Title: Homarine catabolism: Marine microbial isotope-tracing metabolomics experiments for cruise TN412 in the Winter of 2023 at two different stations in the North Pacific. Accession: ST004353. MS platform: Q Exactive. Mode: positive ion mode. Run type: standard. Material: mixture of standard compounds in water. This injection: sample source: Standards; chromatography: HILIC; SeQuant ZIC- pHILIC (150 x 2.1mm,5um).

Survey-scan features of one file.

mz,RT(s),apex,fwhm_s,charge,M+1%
340.348,146,3.3e4,13,-,-
186.953,146,2.7e4,23,-,-
362.023,146,2.6e4,9,-,-
149.060,146,2.5e4,6,-,-
186.076,147,5.6e4,7,-,-
144.928,147,4.8e4,42,-,-
257.267,147,3.4e4,19,-,-
150.027,147,3.1e4,9,-,-
219.048,147,2.4e4,6,-,-
467.147,148,3.0e4,21,-,-
159.030,148,2.5e4,17,-,-
167.107,149,2.7e4,17,-,-
112.050,150,4.3e4,6,-,-
339.088,150,2.4e4,11,-,-
151.062,151,1.6e5,15,-,-
194.118,151,1.0e5,53,-,-
256.059,151,5.9e4,50,-,-
112.421,151,5.5e4,11,-,-
112.062,151,5.0e4,19,-,-
97.040,151,4.5e4,61,-,-
114.128,151,4.5e4,38,-,-
97.992,151,3.4e4,29,-,-
89.060,151,2.9e4,13,-,-
139.018,152,4.5e4,27,-,-
69.045,152,3.0e4,16,-,-
225.207,152,1.4e5,51,-,-
66.035,152,3.1e4,14,-,-
110.072,152,3.0e4,23,-,-
158.081,152,2.7e4,23,-,-
72.045,152,2.5e4,13,-,-
95.019,153,3.6e4,20,-,-
239.149,153,2.6e4,9,-,-
157.097,154,3.4e4,37,-,-
140.986,154,2.8e4,25,-,-
160.097,155,2.6e4,17,-,-
112.087,157,9.7e4,42,-,-
117.066,157,3.4e4,28,-,-
252.025,157,2.8e4,43,-,-
342.107,158,2.7e4,16,-,-
97.065,158,2.7e4,27,-,-
138.066,159,3.5e4,13,-,-
223.096,159,3.1e4,15,-,-
181.122,159,2.8e4,9,-,-
163.075,160,3.8e4,29,-,-
239.149,160,2.4e4,5,-,-
354.099,161,4.2e4,14,-,-
242.223,161,3.9e4,65,-,-
339.621,161,3.7e4,29,-,-
155.012,161,3.4e4,16,-,-
104.037,161,2.6e4,16,-,-
85.077,162,4.0e4,28,-,-
106.053,162,2.5e4,15,-,-
134.064,163,3.7e4,29,-,-
318.028,163,3.3e4,33,-,-
79.042,163,2.7e4,7,-,-
155.107,163,2.6e4,7,-,-
62.982,163,9.9e4,46,-,-
60.057,163,2.5e4,26,-,-
65.027,163,2.3e4,6,-,-
80.050,164,1.5e5,43,-,-
373.036,164,8.4e4,16,-,-
178.986,164,3.2e4,43,-,-
168.946,164,3.0e4,19,-,-
88.051,164,2.9e4,27,-,-
330.264,164,2.7e4,7,-,-
708.512,164,2.6e4,9,-,-
124.053,165,1.1e5,15,-,-
233.112,165,3.5e4,62,-,-
156.991,165,3.0e4,33,-,-
119.061,166,4.4e4,16,-,-
369.135,166,3.7e4,50,-,-
415.211,166,2.9e4,33,-,-
103.095,166,2.7e4,12,-,-
312.041,168,3.0e4,6,-,-
341.037,168,2.5e4,14,-,-
96.045,169,6.1e4,19,-,-
215.087,169,3.5e4,9,-,-
286.212,169,3.2e4,27,-,-
87.092,169,2.8e4,5,-,-
124.023,169,2.5e4,6,-,-
112.421,171,5.2e4,21,-,-
257.267,171,3.1e4,29,-,-
429.279,171,2.8e4,17,-,-
355.934,172,6.2e4,25,-,-
362.984,172,3.6e4,21,-,-
111.067,172,3.5e4,17,-,-
168.946,172,3.5e4,17,-,-
234.918,172,3.4e4,18,-,-
342.107,172,2.7e4,12,-,-
284.295,173,7.2e4,22,-,-
355.368,173,3.6e4,14,-,-
167.107,173,3.1e4,6,-,-
178.986,173,3.0e4,32,-,-
367.094,173,6.2e4,12,-,-
506.040,173,3.9e4,58,-,-
288.013,173,2.9e4,8,-,-
208.935,174,3.4e4,13,-,-
243.207,174,2.5e4,9,-,-
319.055,176,5.3e4,56,-,-
92.058,176,2.9e4,18,-,-
186.222,176,2.6e4,14,-,-
171.138,177,4.1e4,60,-,-
87.092,177,2.7e4,12,-,-
245.096,177,2.4e4,6,-,-
112.174,178,5.3e4,13,-,-
112.050,179,6.8e4,24,-,-
142.123,179,3.7e4,27,-,-
209.069,179,2.4e4,18,-,-
365.207,180,3.3e4,36,-,-
101.108,180,2.7e4,16,-,-
114.113,180,2.5e4,9,-,-
150.027,181,3.4e4,27,-,-
157.097,181,3.1e4,12,-,-
335.158,181,3.0e4,13,-,-
230.140,181,2.9e4,37,-,-
208.170,181,2.8e4,15,-,-
100.040,181,2.6e4,25,-,-
69.045,182,1.3e5,12,-,-
154.086,182,2.4e4,13,-,-
96.081,183,1.0e5,14,-,-
153.091,183,2.5e4,10,-,-
340.348,184,3.5e4,16,-,-
111.067,184,2.9e4,7,-,-
107.967,184,3.6e4,44,-,-
152.047,184,3.0e4,20,-,-
250.051,185,1.5e5,20,-,-
178.123,185,6.5e4,115,-,-
84.081,185,2.8e4,14,-,-
80.948,185,2.7e4,6,-,-
156.991,185,2.3e4,5,-,-
236.073,186,7.9e4,17,-,-
384.403,186,5.3e4,22,-,-
212.041,186,4.6e4,10,-,-
186.953,186,3.2e4,17,-,-
213.123,186,2.8e4,9,-,-
335.978,187,4.3e4,40,-,-
112.025,188,4.1e4,62,-,-
110.072,188,3.5e4,17,-,-
149.032,189,3.6e4,8,-,-
186.186,189,3.3e4,10,-,-
193.095,190,1.5e5,21,-,-
294.952,190,1.3e5,49,-,-
109.102,190,3.7e4,68,-,-
208.935,190,2.7e4,10,-,-
149.060,190,2.4e4,6,-,-
117.066,191,3.3e4,22,-,-
139.988,192,4.8e4,41,-,-
310.310,192,3.0e4,34,-,-
112.026,192,2.4e4,4,-,-
262.144,193,2.7e4,6,-,-
96.081,194,8.8e4,6,-,-
228.123,194,3.9e4,23,-,-
216.095,194,3.6e4,21,-,-
150.027,194,3.2e4,12,-,-
190.045,195,3.5e4,9,-,-
261.121,195,6.8e4,34,-,-
208.983,195,4.3e4,14,-,-
160.097,195,2.6e4,8,-,-
362.984,195,2.4e4,9,-,-
112.421,196,5.5e4,15,-,-
484.058,196,3.5e4,21,-,-
112.062,196,3.2e4,13,-,-
164.136,196,3.0e4,23,-,-
103.095,196,2.6e4,6,-,-
88.113,197,8.6e4,80,-,-
143.040,197,3.4e4,6,-,-
193.002,197,3.1e4,38,-,-
315.158,198,4.1e4,12,-,-
226.180,198,3.7e4,58,-,-
355.368,198,2.8e4,17,-,-
190.050,198,2.6e4,7,-,-
84.045,199,3.3e4,16,-,-
84.081,199,2.4e4,5,-,-
96.081,200,1.1e5,68,-,-
158.045,201,6.5e4,21,-,-
288.013,201,3.3e4,9,-,-
314.992,202,1.5e5,21,-,-
526.080,202,6.6e4,22,-,-
112.421,202,5.4e4,14,-,-
116.017,202,4.0e4,46,-,-
177.055,202,3.8e4,59,-,-
239.149,202,3.4e4,8,-,-
115.039,203,3.9e4,15,-,-
385.223,204,1.1e5,14,-,-
338.068,204,6.5e4,18,-,-
429.279,204,5.3e4,5,-,-
534.329,204,4.2e4,12,-,-
168.069,204,4.0e4,6,-,-
521.359,204,3.6e4,12,-,-
549.155,204,3.3e4,6,-,-
114.113,204,3.0e4,7,-,-
215.143,205,1.6e5,14,-,-
337.047,205,6.1e4,16,-,-
207.018,205,5.3e4,30,-,-
170.085,205,3.9e4,5,-,-
293.010,205,8.2e4,17,-,-
235.129,205,3.9e4,22,-,-
285.200,206,8.4e4,39,-,-
520.355,206,7.5e4,27,-,-
412.251,206,5.5e4,9,-,-
361.144,206,5.4e4,14,-,-
97.089,206,5.4e4,37,-,-
150.555,206,4.9e4,5,-,-
117.066,206,4.3e4,10,-,-
134.064,206,3.5e4,38,-,-
256.166,207,7.2e4,21,-,-
386.215,207,5.7e4,14,-,-
106.066,207,5.2e4,31,-,-
353.936,208,1.4e5,206,-,-
285.098,208,6.4e4,35,-,-
210.017,208,4.7e4,25,-,-
112.174,208,4.3e4,9,-,-
290.269,209,7.6e4,38,-,-
112.200,209,5.0e4,27,-,-
442.225,209,4.3e4,10,-,-
227.248,209,4.0e4,6,-,-
288.054,209,3.6e4,7,-,-
339.162,210,9.3e4,14,-,-
105.045,210,5.7e4,18,-,-
130.086,210,3.3e4,6,-,-
101.071,211,5.4e4,15,-,-
95.019,211,3.0e4,5,-,-
473.197,213,1.3e5,13,-,-
423.167,213,1.1e5,6,-,-
281.149,213,9.0e4,17,-,-
133.051,213,8.3e4,18,-,-
135.054,214,1.2e5,20,-,-
392.288,214,6.0e4,14,-,-
123.067,215,1.8e5,18,-,-
149.601,215,1.3e5,14,-,-
94.041,215,1.3e5,17,-,-
150.556,215,1.2e5,14,-,-
119.036,215,5.8e4,14,-,-
423.182,215,4.9e4,21,-,-
195.088,215,3.8e4,7,-,-
149.070,215,7.3e4,16,-,-
98.985,215,3.4e4,11,-,-
380.078,216,1.6e5,27,-,-
148.062,216,5.1e4,10,-,-
217.089,216,4.8e4,10,-,-
251.985,216,3.8e4,38,-,-
340.268,217,6.1e4,16,-,-
358.234,217,6.0e4,6,-,-
217.107,217,6.0e4,44,-,-
118.123,217,4.7e4,5,-,-
112.025,217,4.2e4,43,-,-
108.043,218,1.4e5,18,-,-
213.093,218,6.0e4,26,-,-
199.169,218,5.6e4,6,-,-
227.246,218,4.1e4,10,-,-
223.097,219,3.7e4,13,-,-
82.066,220,5.5e4,10,-,-
230.248,221,7.2e4,25,-,-
89.072,221,6.1e4,39,-,-
165.114,221,5.7e4,16,-,-
106.066,221,5.4e4,13,-,-
112.062,222,1.4e5,14,-,-
74.061,222,9.2e4,48,-,-
149.980,222,8.1e4,22,-,-
150.556,222,7.6e4,6,-,-
112.050,222,5.4e4,5,-,-
85.077,222,5.1e4,7,-,-
285.098,222,4.4e4,22,-,-
217.089,222,3.9e4,27,-,-
108.081,222,3.6e4,6,-,-
89.108,223,6.6e4,17,-,-
70.066,224,1.5e5,29,-,-
96.056,224,5.0e4,8,-,-
193.002,224,4.1e4,99,-,-
121.051,224,3.2e4,5,-,-
190.045,225,9.7e4,15,-,-
210.058,225,6.7e4,8,-,-
96.045,225,5.0e4,33,-,-
207.124,226,1.4e5,435,-,-
401.133,226,4.1e4,7,-,-
109.076,226,3.8e4,48,-,-
177.055,226,3.8e4,24,-,-
445.165,227,1.0e5,11,-,-
365.207,227,4.9e4,18,-,-
149.117,227,4.5e4,24,-,-
109.102,227,4.0e4,84,-,-
257.267,227,3.7e4,52,-,-
164.136,227,3.4e4,50,-,-
319.055,227,3.4e4,8,-,-
77.039,227,3.3e4,7,-,-
384.403,227,3.3e4,7,-,-
128.954,228,1.6e5,16,-,-
212.033,228,5.6e4,15,-,-
163.076,228,4.3e4,6,-,-
318.028,228,2.9e4,5,-,-
88.051,228,2.4e4,5,-,-
97.040,229,5.9e4,39,-,-
110.072,229,4.5e4,12,-,-
135.102,229,4.4e4,15,-,-
117.066,229,3.4e4,7,-,-
329.280,229,3.0e4,7,-,-
95.019,229,3.0e4,20,-,-
97.089,231,6.2e4,23,-,-
87.092,231,5.9e4,7,-,-
145.986,231,2.7e4,14,-,-
252.109,232,1.3e5,26,-,-
84.064,232,8.2e4,17,-,-
178.986,232,4.0e4,49,-,-
139.123,232,4.0e4,130,-,-
152.047,232,3.9e4,41,-,-
122.097,232,3.9e4,17,-,-
153.139,232,3.9e4,69,-,-
212.053,232,3.2e4,10,-,-
142.123,233,3.6e4,9,-,-
73.077,233,3.4e4,53,-,-
60.057,233,2.7e4,10,-,-
134.064,233,2.6e4,11,-,-
216.096,234,3.9e4,10,-,-
107.061,234,3.4e4,8,-,-
112.002,235,3.0e4,5,-,-
342.203,235,3.0e4,13,-,-
244.264,235,2.7e4,11,-,-
429.279,235,2.6e4,21,-,-
112.174,236,4.1e4,30,-,-
130.086,236,4.0e4,57,-,-
208.929,236,3.6e4,10,-,-
360.987,236,3.4e4,22,-,-
213.094,236,3.2e4,7,-,-
215.087,236,3.2e4,7,-,-
210.023,236,4.8e4,8,-,-
398.035,237,8.1e4,14,-,-
520.355,237,6.0e4,10,-,-
399.109,237,4.8e4,29,-,-
92.058,237,2.6e4,11,-,-
190.050,237,2.5e4,8,-,-
680.480,237,2.3e4,6,-,-
350.905,238,8.4e4,9,-,-
420.132,238,5.9e4,7,-,-
332.186,238,2.9e4,9,-,-
160.010,238,2.5e4,5,-,-
112.200,239,3.7e4,13,-,-
235.129,240,4.1e4,18,-,-
436.342,240,3.7e4,22,-,-
355.368,240,3.2e4,7,-,-
358.234,241,5.3e4,28,-,-
561.992,241,4.2e4,11,-,-
106.053,241,4.1e4,61,-,-
227.974,241,3.6e4,13,-,-
112.025,241,3.4e4,13,-,-
117.066,241,3.1e4,12,-,-
144.138,241,2.3e4,14,-,-
112.421,242,5.7e4,21,-,-
105.045,242,5.6e4,51,-,-
71.050,242,3.4e4,8,-,-
89.060,242,2.9e4,47,-,-
362.093,242,2.6e4,15,-,-
158.045,243,5.0e4,23,-,-
432.238,243,3.1e4,12,-,-
340.348,243,3.0e4,24,-,-
142.123,243,3.0e4,15,-,-
415.211,243,2.7e4,10,-,-
180.102,243,2.5e4,5,-,-
132.102,243,2.4e4,10,-,-
112.201,244,3.8e4,6,-,-
212.053,244,3.6e4,7,-,-
227.241,244,2.4e4,18,-,-
98.061,245,2.6e4,23,-,-
167.107,245,2.5e4,7,-,-
101.108,246,2.6e4,6,-,-
384.403,247,2.7e4,22,-,-
150.027,247,2.4e4,9,-,-
193.095,248,1.2e5,41,-,-
190.045,248,9.8e4,9,-,-
139.018,248,3.5e4,34,-,-
141.114,248,4.1e4,67,-,-
116.071,248,3.4e4,64,-,-
138.066,248,3.3e4,27,-,-
186.185,248,3.1e4,8,-,-
154.086,248,2.6e4,24,-,-
159.030,248,2.4e4,8,-,-
215.077,248,2.3e4,7,-,-
294.952,249,1.7e5,22,-,-
156.999,249,1.1e5,10,-,-
261.121,249,9.4e4,44,-,-
113.035,249,7.7e4,9,-,-
335.978,249,5.9e4,18,-,-
157.097,249,4.0e4,30,-,-
128.071,249,3.1e4,16,-,-
366.373,249,2.7e4,8,-,-
242.158,249,2.5e4,12,-,-
506.040,250,5.7e4,17,-,-
244.191,250,2.8e4,13,-,-
209.013,250,2.6e4,12,-,-
245.096,250,2.4e4,9,-,-
245.113,251,6.1e4,16,-,-
236.073,252,7.0e4,19,-,-
98.985,252,4.6e4,30,-,-
127.087,252,3.0e4,14,-,-
101.060,252,2.5e4,6,-,-
250.051,253,1.1e5,40,-,-
134.064,253,3.7e4,27,-,-
217.089,253,3.4e4,57,-,-
112.200,253,3.4e4,21,-,-
88.051,253,3.1e4,60,-,-
107.071,254,4.0e4,31,-,-
